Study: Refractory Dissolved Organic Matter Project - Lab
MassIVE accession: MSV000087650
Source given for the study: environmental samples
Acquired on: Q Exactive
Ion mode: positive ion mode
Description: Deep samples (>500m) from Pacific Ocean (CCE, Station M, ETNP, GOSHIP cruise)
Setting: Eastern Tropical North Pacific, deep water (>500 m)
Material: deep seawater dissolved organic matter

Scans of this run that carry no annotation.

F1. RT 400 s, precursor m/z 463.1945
- intense: 385.165,403.178,419.159,431.170,445.182

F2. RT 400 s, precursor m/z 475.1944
- faint: 309.150,337.144,341.142,351.160,355.155,365.139,369.168,379.152,383.151,397.162,401.161,413.196,415.173,429.194,431.208,443.173,457.182
- intense: 475.201

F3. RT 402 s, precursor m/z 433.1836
- faint: 253.123,295.133,299.127,309.149,313.144,323.128,327.160,337.144,341.139,355.154,355.191,369.170,373.166,383.148,387.179,401.159,415.170
- intense: 433.188

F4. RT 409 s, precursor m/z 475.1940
- faint: 309.148,323.126,327.123,337.142,341.139,351.158,355.155,365.138,369.169,383.146,397.160,411.177,415.177,431.207,443.169,457.177,457.225
- intense: 475.198

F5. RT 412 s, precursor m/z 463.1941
- moderate: 311.128,357.136,367.154,413.162
- intense: 325.145,339.160,371.147,385.162,403.179,419.159,419.209,431.169,445.179

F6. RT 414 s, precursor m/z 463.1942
- faint: 283.132,325.144,339.158,343.155,353.137,357.168,367.151,367.190,371.150,385.164,385.202,403.176,417.190,419.168,419.210,431.170,445.182
- intense: 463.201

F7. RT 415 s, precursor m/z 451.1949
- moderate: 271.132,317.139,323.129,327.123,345.134,345.169,401.156
- intense: 299.128,313.144,327.159,331.156,341.138,355.153,359.151,373.166,391.180,419.172,433.186

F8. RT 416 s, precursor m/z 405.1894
- faint: 285.111,309.147,373.126
- moderate: 285.148,299.127,299.163,313.143,327.122,327.159,331.154,341.174,345.133,345.170,355.154,359.185,373.164,387.180
- intense: 405.195

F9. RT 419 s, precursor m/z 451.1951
- moderate: 355.193
- intense: 285.112,295.133,299.129,313.145,327.124,327.161,331.157,341.141,345.172,355.156,359.151,373.168,377.160,391.180,405.201,419.171,433.188

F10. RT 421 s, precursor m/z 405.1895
- faint: 267.137,285.112,299.130,309.148,317.138,373.127
- moderate: 285.147,299.161,313.143,327.158,331.154,345.132,345.169,355.154,359.185,373.164,387.180
- intense: 405.195

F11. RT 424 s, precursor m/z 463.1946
- faint: 297.148,311.127,325.142,339.158,343.154,353.137,357.171,367.153,371.149,385.163,389.162,403.173,419.208,431.168,445.179
- intense: 463.200

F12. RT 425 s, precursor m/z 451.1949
- moderate: 245.116,299.128,313.108,327.124,341.176,345.132,377.160,401.159,433.181
- intense: 313.145,327.161,331.154,341.140,355.155,359.152,373.167,391.178,419.170

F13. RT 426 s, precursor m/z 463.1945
- faint: 283.131,315.123,325.143,339.122,339.150,343.154,353.138,357.169,367.153,367.190,371.147,385.162,389.161,403.175,413.157,431.172,445.177
- intense: 463.199

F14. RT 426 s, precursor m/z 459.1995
- moderate: 335.163,353.138,367.190,381.207
- intense: 307.132,321.147,325.143,339.157,353.174,363.158,367.154,381.169,385.165,399.181,413.195,415.215,427.175,441.185

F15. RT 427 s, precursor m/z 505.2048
- faint: 189.090,339.160,343.116,349.144,367.153,381.168,385.166,399.183,413.161,417.190,427.215,443.207,445.188,461.220,469.182,473.178,487.185
- intense: 505.209

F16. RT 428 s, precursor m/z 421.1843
- faint: 269.117,283.133,297.149,301.144,311.128,315.159,325.145,325.180,329.139,329.176,357.171,371.150,375.182,389.159,403.171
- moderate: 343.155,361.166
- intense: 421.188

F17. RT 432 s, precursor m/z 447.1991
- moderate: 295.130,313.143,323.163,341.137,373.166,415.125
- intense: 309.147,327.158,337.141,341.174,351.158,355.153,369.168,387.139,387.181,401.194,415.174,429.188

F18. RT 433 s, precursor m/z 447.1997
- moderate: 295.132,313.143,323.164,337.142,341.137,351.158,387.141,397.163,401.195,403.166
- intense: 309.147,327.157,341.174,355.153,369.169,387.180,415.177,429.189

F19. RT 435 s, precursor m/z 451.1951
- faint: 227.105,271.131,285.147,295.133,299.127,313.143,317.138,327.122,331.153,341.137,355.156,359.149,373.163,391.176,405.195,419.170,433.186
- intense: 451.201

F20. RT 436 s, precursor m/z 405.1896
- faint: 271.131,285.114,295.132,299.127,299.163,313.107,341.174,373.128
- moderate: 285.148,313.143,327.158,331.154,345.169,355.154,359.186,373.163,387.179
- intense: 405.194

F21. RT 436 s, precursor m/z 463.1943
- faint: 203.105,283.131,297.148,325.143,339.159,343.153,353.139,353.173,367.153,371.150,385.164,403.177,413.156,419.208,431.168,445.179,455.999
- intense: 463.198

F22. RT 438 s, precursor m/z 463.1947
- faint: 283.131,297.148,311.128,315.158,325.144,339.122,339.160,353.140,367.154,371.146,385.161,385.201,389.156,403.173,419.208,431.167,445.177
- intense: 463.198

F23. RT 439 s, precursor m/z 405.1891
- faint: 243.101,267.136,295.131,309.146,331.153,341.174,345.133,355.153,373.126
- moderate: 285.147,299.163,313.142,327.158,345.168,359.184,373.164,387.178
- intense: 405.193

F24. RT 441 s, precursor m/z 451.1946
- faint: 271.132,295.133,299.127,313.143,323.126,327.122,327.159,331.153,341.138,345.172,355.153,359.150,373.163,373.202,391.181,419.170,433.180
- intense: 451.201

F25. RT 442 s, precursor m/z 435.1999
- moderate: 283.132,311.132,329.174,359.180
- intense: 297.147,311.160,315.159,325.143,339.158,343.154,357.133,357.170,361.165,375.182,385.165,403.127,403.176,417.189

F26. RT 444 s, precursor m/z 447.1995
- moderate: 281.153,351.155,369.208,373.166,383.186,397.160
- intense: 309.149,313.145,323.165,327.161,337.145,341.177,355.155,355.192,369.171,387.183,415.176,429.189

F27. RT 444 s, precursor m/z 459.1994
- faint: 293.153,307.134,321.149,325.145,335.165,339.160,353.176,363.198,367.155,381.171,381.208,399.181,413.194,415.214,427.177,441.184,441.241
- intense: 459.204

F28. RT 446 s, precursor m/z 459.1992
- faint: 321.149,335.164,339.122,339.160,353.176,367.155,367.192,381.170,381.208,399.139,399.179,413.191,415.213,427.173,427.224,441.184,441.239
- intense: 459.204

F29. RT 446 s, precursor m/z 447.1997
- faint: 309.149,323.129,323.164,327.159,337.144,341.139,341.175,351.159,355.154,369.169,369.206,387.180,397.160,401.196,415.174,429.186,429.240
- intense: 447.206

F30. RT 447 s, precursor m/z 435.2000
- moderate: 255.137,269.117,283.133
- intense: 297.147,311.163,315.158,325.142,329.143,329.170,339.158,343.154,357.170,361.164,375.183,385.162,403.128,403.177,417.190

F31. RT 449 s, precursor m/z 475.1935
- faint: 295.133,337.144,351.161,355.155,365.176,369.168,379.191,383.149,383.187,397.158,397.202,415.171,415.216,431.203,443.161,443.211,457.224
- intense: 475.192

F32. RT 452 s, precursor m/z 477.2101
- moderate: 343.154,431.212
- intense: 283.134,325.145,329.177,335.165,339.159,353.175,357.171,367.154,381.170,385.165,399.179,403.177,417.198,433.183,445.187,459.196

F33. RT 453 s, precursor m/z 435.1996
- moderate: 255.137,301.143,311.131,311.156,315.126,329.138,329.174,385.163
- intense: 283.131,297.147,315.155,325.142,339.158,343.153,357.169,375.181,403.174,417.188

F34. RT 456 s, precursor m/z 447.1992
- faint: 295.133,309.149,327.124,327.160,337.144,337.181,341.175,351.159,355.157,355.191,369.170,369.207,373.166,387.180,403.213,415.173,429.187
- intense: 447.205

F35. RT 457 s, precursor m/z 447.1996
- faint: 295.135,309.149,313.144,323.164,327.159,337.143,341.175,351.159,355.154,355.191,369.171,373.164,387.180,397.159,403.211,415.174,429.187
- intense: 447.206

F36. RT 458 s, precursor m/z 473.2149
- faint: 307.167,339.158,349.179,353.173,363.157,367.189,377.173,381.169,395.184,413.158,413.198,427.210,429.187,429.232,441.152,441.195,455.202
- intense: 473.222

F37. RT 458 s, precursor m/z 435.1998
- moderate: 269.152,283.131,297.114,311.165,325.181,329.144
- intense: 297.150,315.161,325.146,329.173,339.161,343.157,357.172,361.165,375.183,385.165,403.175,417.190

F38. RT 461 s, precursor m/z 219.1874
- faint: 159.116
- intense: 219.186

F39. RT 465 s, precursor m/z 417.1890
- faint: 279.139,283.131,297.150,311.129,311.165,325.145,325.181,339.160,339.196,343.155,357.171,357.207,371.186,371.224,385.166,399.176,399.222
- intense: 417.190

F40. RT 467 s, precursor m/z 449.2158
- faint: 297.145,311.129,311.165,329.177,343.156,353.176,357.171,375.182,389.201,399.179,405.185,417.144,417.196,431.206
- moderate: 329.139,339.160,371.186
- intense: 449.221

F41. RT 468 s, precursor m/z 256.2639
- faint: 256.026
- intense: 256.263

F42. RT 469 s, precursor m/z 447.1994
- faint: 295.132,309.147,327.158,337.143,337.179,341.174,351.158,355.153,355.190,369.169,369.206,373.164,387.179,403.211,415.173,429.183,429.235
- intense: 447.203

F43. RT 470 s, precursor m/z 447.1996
- faint: 281.153,295.132,309.147,323.163,327.158,337.142,341.173,351.158,355.153,355.189,369.168,369.209,373.160,387.179,401.195,415.172,429.185
- intense: 447.203

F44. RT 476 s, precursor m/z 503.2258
- moderate: 151.074,161.058,167.069,177.090,335.162,341.177,351.157,369.171,397.163,425.196
- intense: 55.910,365.176,393.170,411.180,443.202,459.234,471.202,485.222

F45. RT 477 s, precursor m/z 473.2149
- moderate: 231.100,307.168,321.150,335.163,339.159,349.181,363.160,367.153,377.175,423.182,429.226
- intense: 353.176,367.191,381.175,395.184,413.197,441.193,455.204

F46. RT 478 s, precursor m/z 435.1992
- faint: 163.111,283.133,297.149,301.145,311.165,315.161,325.144,329.175,339.160,343.155,357.170,357.207,361.131,375.184,385.163,389.198,403.173
- intense: 435.204

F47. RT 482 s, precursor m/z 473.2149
- faint: 293.152,321.147,335.126,339.156,353.174,363.157,367.189,377.211,381.169,395.181,395.223,413.193,429.229,441.148,441.190,455.199,456.000
- intense: 473.222

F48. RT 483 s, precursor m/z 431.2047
- faint: 293.152,311.127,311.163,321.147,325.142,325.179,339.159,353.137,353.174,357.169,371.148,371.185,381.169,385.201,387.177,399.180,413.193
- intense: 431.210

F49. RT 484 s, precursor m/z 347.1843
- faint: 183.116,231.100,239.179,241.122,269.116
- moderate: 213.126,255.137,255.173,257.189,269.153,273.146,283.168,287.125,287.163,301.178,315.160,329.176
- intense: 347.186

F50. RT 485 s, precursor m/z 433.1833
- faint: 295.133,309.148,313.143,323.164,327.158,341.138,341.174,355.154,355.191,359.185,373.164,373.202,383.186,389.192,401.154,401.199,415.215
- intense: 433.179

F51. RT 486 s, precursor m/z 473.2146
- faint: 321.147,335.163,349.179,353.172,363.157,367.153,367.190,377.173,381.167,395.183,395.222,413.194,429.186,429.226,441.189,455.200,455.999
- intense: 473.221

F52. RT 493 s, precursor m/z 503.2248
- faint: 121.101,203.106,229.122,231.137,257.117,295.131,337.180,351.161,365.174,383.188,407.187,411.181,425.235,457.222,459.236,471.199,485.214
- intense: 503.230

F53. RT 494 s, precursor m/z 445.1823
- moderate: 325.142,325.179,335.165,339.159,339.195,353.137,371.188,385.163,399.217,401.192,432.000
- intense: 353.175,367.190,385.201,395.183,413.150,413.199,427.208

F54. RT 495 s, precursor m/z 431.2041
- faint: 293.155,307.170,311.129,311.166,325.143,325.181,335.165,339.161,353.176,353.212,357.171,367.192,371.187,381.166,387.215,399.183,413.192
- intense: 431.208

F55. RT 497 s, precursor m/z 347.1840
- faint: 241.122,241.157,273.109,283.168,315.121,331.988
- moderate: 227.105,227.142,255.137,269.152,273.147,287.125,287.164,297.147,301.178,315.158,329.173
- intense: 347.186

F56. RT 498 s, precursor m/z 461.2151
- faint: 217.121,309.147,323.164,337.180,341.175,351.158,355.154,355.189,365.174,369.168,369.207,383.183,387.182,401.198,417.223,429.190,443.197
- intense: 461.222

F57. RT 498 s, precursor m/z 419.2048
- faint: 267.137,281.153,285.147,295.167,299.163,309.148,313.143,313.172,323.162,327.158,341.173,345.167,359.185,369.169,387.181,401.193,407.995
- intense: 419.210

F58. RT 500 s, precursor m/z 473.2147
- faint: 293.153,311.165,339.160,349.180,353.175,363.158,367.190,381.170,395.224,413.195,427.208,429.227,437.236,441.188,455.195,455.245,455.999
- intense: 473.218

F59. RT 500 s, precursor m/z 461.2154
- faint: 295.167,309.148,323.163,327.159,337.142,341.170,351.158,365.210,369.169,369.207,383.182,383.221,401.195,417.225,429.190,443.201,455.999
- intense: 461.222

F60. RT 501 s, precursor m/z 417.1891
- faint: 285.147,297.149,311.165,325.144,325.181,331.153,339.166,339.196,353.176,357.171,357.208,371.184,381.168,385.161,385.201,399.176,399.224
- intense: 417.188

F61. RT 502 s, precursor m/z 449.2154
- moderate: 177.091,189.091,283.133,293.152,311.129,329.175,353.176,375.185,431.212
- intense: 297.148,311.165,339.160,357.175,371.186,389.204,399.180,417.190,432.000

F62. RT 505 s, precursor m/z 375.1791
- faint: 255.137,269.153,283.134,287.163,297.185,301.145,315.196,325.145,325.181,329.176,329.212,343.192,357.171,357.208
- moderate: 297.150,315.160,343.155
- intense: 375.181

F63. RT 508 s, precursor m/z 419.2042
- faint: 267.137,281.154,285.113,285.143,299.164,309.149,313.145,313.181,323.164,327.160,341.176,345.171,359.189,383.185,387.181,401.195,407.998
- intense: 419.208

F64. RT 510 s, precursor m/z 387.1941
- faint: 231.078
- moderate: 175.015,275.067
- intense: 331.130

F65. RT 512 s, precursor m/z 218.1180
- faint: 63.966,65.909,138.914,151.153,161.006,190.120,203.084
- intense: 218.115

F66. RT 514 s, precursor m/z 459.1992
- faint: 293.153,321.184,339.158,349.179,353.174,363.195,367.154,367.190,381.205,385.201,399.177,399.220,409.200,415.208,427.166,427.221,441.230
- intense: 459.194

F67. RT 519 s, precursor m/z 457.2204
- faint: 319.169,337.145,337.180,351.160,351.196,365.176,365.213,379.188,379.223,383.186,397.201,397.240,411.216,411.256,425.196,439.202,439.257
- intense: 457.226

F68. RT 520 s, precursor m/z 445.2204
- moderate: 293.152,307.168,311.162,325.142,339.157,395.183
- intense: 325.178,335.163,339.192,353.173,367.189,371.186,385.157,385.203,399.214,413.196,427.202,431.998

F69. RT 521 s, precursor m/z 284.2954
- faint: 224.114,224.152,256.141,264.057,266.125,268.051
- intense: 284.294

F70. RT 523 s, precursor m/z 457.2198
- faint: 217.123,319.171,323.164,337.180,347.165,351.197,365.176,379.188,379.228,383.188,397.199,407.186,411.217,411.256,425.194,439.206,439.252
- intense: 457.225

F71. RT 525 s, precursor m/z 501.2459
- faint: 121.100,147.115,173.094,177.126,229.121,243.137,281.151,335.163,349.178,381.205,423.215,441.185,455.245,457.219,469.228,479.998,483.241
- intense: 501.242

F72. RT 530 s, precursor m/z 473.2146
- faint: 267.136,335.162,335.198,349.177,349.216,367.189,381.169,381.206,395.184,395.224,413.230,423.215,429.224,441.188,441.226,455.244,455.999
- intense: 473.211

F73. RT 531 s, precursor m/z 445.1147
- faint: 307.170,311.165,325.182,335.165,339.161,353.176,367.191,367.229,371.189,385.166,385.203,395.224,413.196,427.215,427.250,430.090,432.001
- intense: 445.115

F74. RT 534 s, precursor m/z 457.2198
- faint: 319.170,323.164,333.185,337.181,347.166,351.197,365.176,379.188,379.229,393.245,397.203,397.240,411.216,411.258,413.231,425.194,439.253
- intense: 457.223
